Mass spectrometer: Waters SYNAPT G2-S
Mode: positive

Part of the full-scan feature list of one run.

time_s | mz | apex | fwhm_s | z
383 | 218.108 | 1.6e2 | 33 | -
383 | 133.928 | 1.5e2 | 17 | -
383 | 375.850 | 1.4e2 | 7 | -
383 | 154.935 | 1.1e2 | 9 | -
384 | 318.164 | 2.3e3 | 4 | 2
384 | 608.384 | 2.1e3 | 4 | 1
384 | 629.314 | 1.8e3 | 4 | 1
384 | 591.359 | 1.1e3 | 6 | -
384 | 636.412 | 8.3e2 | 5 | 1
384 | 315.156 | 4.3e2 | 4 | -
384 | 326.149 | 3.5e2 | 5 | -
384 | 307.173 | 2.7e2 | 5 | -
384 | 189.961 | 2.3e2 | 52 | -
384 | 148.019 | 1.8e2 | 50 | -
384 | 211.939 | 1.8e2 | 11 | -
384 | 696.436 | 1.6e2 | 4 | -
384 | 352.193 | 1.2e2 | 6 | -
385 | 148.977 | 9.5e2 | 106 | -
385 | 170.096 | 4.7e2 | 44 | -
385 | 201.886 | 2.6e2 | 24 | -
385 | 152.980 | 1.7e2 | 82 | -
385 | 233.077 | 1.5e2 | 19 | -
385 | 415.253 | 1.3e2 | 10 | -
386 | 348.237 | 5.8e2 | 5 | -
386 | 627.319 | 3.5e2 | 4 | -
386 | 222.112 | 2.7e2 | 37 | -
386 | 270.916 | 2.2e2 | 49 | -
386 | 280.985 | 2.1e2 | 10 | -
386 | 216.941 | 1.7e2 | 9 | -
386 | 172.954 | 1.6e2 | 15 | -
386 | 293.110 | 1.6e2 | 18 | -
387 | 495.277 | 2.2e3 | 5 | 1
387 | 615.282 | 1.7e3 | 6 | -
387 | 612.088 | 1.6e3 | 6 | -
387 | 615.082 | 1.5e3 | 6 | 1
387 | 612.288 | 1.3e3 | 6 | -
387 | 611.888 | 1.2e3 | 6 | -
387 | 612.488 | 1.2e3 | 6 | -
387 | 490.321 | 1.1e3 | 6 | -
387 | 751.116 | 1.1e3 | 6 | -
387 | 1006.827 | 1.1e3 | 5 | -
387 | 615.482 | 1.0e3 | 5 | -
387 | 768.599 | 9.7e2 | 6 | 2
387 | 765.108 | 9.6e2 | 5 | -
387 | 764.857 | 9.1e2 | 5 | 2
387 | 750.868 | 8.7e2 | 5 | 2
387 | 768.848 | 8.3e2 | 6 | -
387 | 615.683 | 8.0e2 | 5 | -
387 | 511.251 | 8.0e2 | 6 | -
387 | 370.187 | 7.1e2 | 6 | 2
387 | 750.617 | 6.1e2 | 6 | -
387 | 764.606 | 5.7e2 | 5 | -
387 | 614.883 | 5.4e2 | 5 | -
387 | 612.689 | 5.2e2 | 8 | -
387 | 227.126 | 5.1e2 | 16 | -
387 | 473.295 | 4.7e2 | 5 | -
387 | 768.348 | 4.6e2 | 6 | -
387 | 933.135 | 4.4e2 | 5 | 3
387 | 722.114 | 4.4e2 | 5 | -
387 | 1007.494 | 4.3e2 | 5 | -
387 | 158.191 | 4.0e2 | 6 | -
387 | 609.290 | 3.8e2 | 7 | -
387 | 268.911 | 3.5e2 | 84 | -
387 | 350.191 | 3.1e2 | 6 | -
387 | 378.176 | 2.5e2 | 6 | -
387 | 187.003 | 2.0e2 | 36 | -
387 | 237.938 | 1.6e2 | 15 | -
387 | 365.106 | 1.4e2 | 12 | -
388 | 1007.160 | 8.0e2 | 6 | -
388 | 717.387 | 6.1e2 | 6 | 1
388 | 615.883 | 4.7e2 | 5 | -
388 | 509.255 | 4.2e2 | 7 | -
388 | 760.615 | 3.8e2 | 5 | 2
388 | 733.358 | 2.8e2 | 6 | -
388 | 150.113 | 2.7e2 | 56 | -
388 | 243.120 | 2.6e2 | 16 | -
388 | 309.203 | 1.6e2 | 23 | -
388 | 318.052 | 1.5e2 | 15 | -
390 | 340.178 | 2.5e3 | 5 | 2
390 | 673.340 | 1.6e3 | 6 | 1
390 | 652.411 | 1.4e3 | 5 | 1
390 | 348.164 | 8.8e2 | 5 | -
390 | 329.187 | 8.4e2 | 5 | -
390 | 680.441 | 8.0e2 | 5 | -
390 | 635.385 | 7.2e2 | 6 | 1
390 | 245.114 | 6.0e2 | 14 | -
390 | 337.170 | 4.0e2 | 5 | -
390 | 282.041 | 3.7e2 | 5 | -
390 | 318.196 | 3.3e2 | 6 | -
390 | 289.139 | 2.5e2 | 8 | -
390 | 622.876 | 2.1e2 | 7 | -
390 | 335.138 | 2.1e2 | 8 | -
390 | 504.302 | 2.0e2 | 5 | -
390 | 102.970 | 1.9e2 | 21 | -
390 | 623.071 | 1.9e2 | 5 | -
390 | 287.146 | 1.8e2 | 13 | -
390 | 141.071 | 1.8e2 | 11 | -
391 | 291.111 | 1.5e3 | 16 | 1
391 | 257.146 | 7.8e2 | 32 | -
391 | 271.115 | 6.0e2 | 6 | -
391 | 704.607 | 4.7e2 | 6 | 2
391 | 761.411 | 4.0e2 | 4 | -
391 | 219.175 | 3.6e2 | 50 | -
391 | 704.858 | 3.6e2 | 5 | -
391 | 671.340 | 2.8e2 | 6 | -
391 | 157.046 | 2.7e2 | 47 | -
391 | 347.167 | 2.6e2 | 5 | -
391 | 165.991 | 2.4e2 | 9 | -
391 | 181.932 | 1.8e2 | 18 | -
391 | 200.972 | 1.7e2 | 23 | -
391 | 172.153 | 1.6e2 | 8 | -
392 | 213.167 | 1.3e3 | 11 | -
392 | 392.200 | 8.3e2 | 4 | 2
392 | 222.959 | 4.6e2 | 27 | -
392 | 372.204 | 3.4e2 | 7 | -
392 | 525.291 | 3.2e2 | 13 | -
392 | 756.365 | 3.2e2 | 4 | -
392 | 220.935 | 1.6e2 | 7 | -
393 | 724.468 | 5.9e2 | 4 | -
393 | 1001.159 | 5.4e2 | 4 | -
393 | 679.410 | 5.2e2 | 6 | 1
393 | 158.961 | 4.7e2 | 75 | -
393 | 400.188 | 3.4e2 | 6 | -
393 | 477.332 | 2.9e2 | 13 | -
393 | 212.166 | 2.7e2 | 4 | -
393 | 756.611 | 2.4e2 | 10 | -
393 | 777.386 | 2.3e2 | 6 | -
393 | 290.086 | 1.7e2 | 17 | -
394 | 539.303 | 2.2e3 | 5 | 1
394 | 370.177 | 1.7e3 | 4 | 2
394 | 717.367 | 1.6e3 | 5 | 1
394 | 696.437 | 1.4e3 | 4 | 1
394 | 534.347 | 1.3e3 | 5 | 1
394 | 351.199 | 1.3e3 | 5 | 2
394 | 555.278 | 1.1e3 | 4 | -
394 | 340.209 | 8.7e2 | 5 | 2
394 | 1000.822 | 8.1e2 | 4 | -
394 | 359.182 | 7.0e2 | 5 | -
394 | 517.322 | 5.7e2 | 4 | -
394 | 192.941 | 3.1e2 | 120 | -
394 | 1001.488 | 3.0e2 | 4 | -
394 | 162.100 | 2.4e2 | 26 | -
394 | 140.952 | 2.4e2 | 42 | -
395 | 178.123 | 2.7e3 | 228 | -
395 | 414.214 | 8.3e2 | 4 | -
395 | 195.912 | 6.8e2 | 63 | -
395 | 553.282 | 4.4e2 | 4 | -
395 | 548.330 | 3.7e2 | 8 | -
395 | 674.224 | 2.6e2 | 9 | -
395 | 140.995 | 1.9e2 | 6 | -
395 | 142.966 | 1.9e2 | 24 | -
395 | 542.172 | 1.7e2 | 22 | -
396 | 369.180 | 5.1e2 | 3 | -
396 | 285.131 | 4.9e2 | 3 | -
396 | 245.137 | 4.8e2 | 6 | -
396 | 149.045 | 4.2e2 | 10 | -
396 | 394.217 | 4.0e2 | 7 | -
396 | 805.439 | 3.7e2 | 4 | -
396 | 422.201 | 3.3e2 | 5 | -
396 | 151.024 | 3.2e2 | 6 | -
396 | 286.921 | 3.0e2 | 51 | -
396 | 821.411 | 2.1e2 | 6 | -
396 | 232.129 | 1.8e2 | 10 | -
396 | 220.919 | 1.7e2 | 9 | -
397 | 745.418 | 2.9e3 | 5 | 1
397 | 373.213 | 2.4e3 | 5 | 2
397 | 392.191 | 2.1e3 | 5 | -
397 | 362.222 | 1.3e3 | 6 | 2
397 | 740.462 | 1.1e3 | 5 | -
397 | 179.990 | 9.0e2 | 212 | -
397 | 381.197 | 7.9e2 | 5 | -
397 | 381.726 | 7.5e2 | 6 | 2
397 | 370.735 | 6.8e2 | 5 | -
397 | 762.396 | 5.2e2 | 6 | -
397 | 181.986 | 4.9e2 | 128 | -
397 | 723.436 | 3.8e2 | 5 | -
397 | 183.913 | 3.0e2 | 26 | -
397 | 153.998 | 2.0e2 | 9 | -
397 | 261.945 | 1.9e2 | 11 | -
397 | 225.912 | 1.8e2 | 17 | -
397 | 126.969 | 1.8e2 | 14 | -
399 | 583.329 | 2.1e3 | 6 | 1
399 | 599.303 | 9.4e2 | 5 | -
399 | 303.159 | 6.5e2 | 5 | -
399 | 125.986 | 5.6e2 | 31 | -
399 | 267.157 | 4.9e2 | 10 | -
399 | 144.982 | 4.8e2 | 48 | -
399 | 299.109 | 4.2e2 | 5 | -
399 | 433.750 | 4.2e2 | 5 | -
399 | 416.231 | 4.1e2 | 5 | -
399 | 126.956 | 3.6e2 | 26 | -
399 | 332.242 | 3.3e2 | 8 | -
399 | 715.361 | 2.8e2 | 10 | -
399 | 207.099 | 2.1e2 | 30 | -
399 | 591.357 | 1.8e2 | 8 | -
400 | 789.444 | 2.2e3 | 4 | 1
400 | 414.202 | 2.0e3 | 4 | 2
400 | 578.374 | 1.5e3 | 5 | -
400 | 384.235 | 1.5e3 | 4 | 2
400 | 403.739 | 1.2e3 | 4 | 2
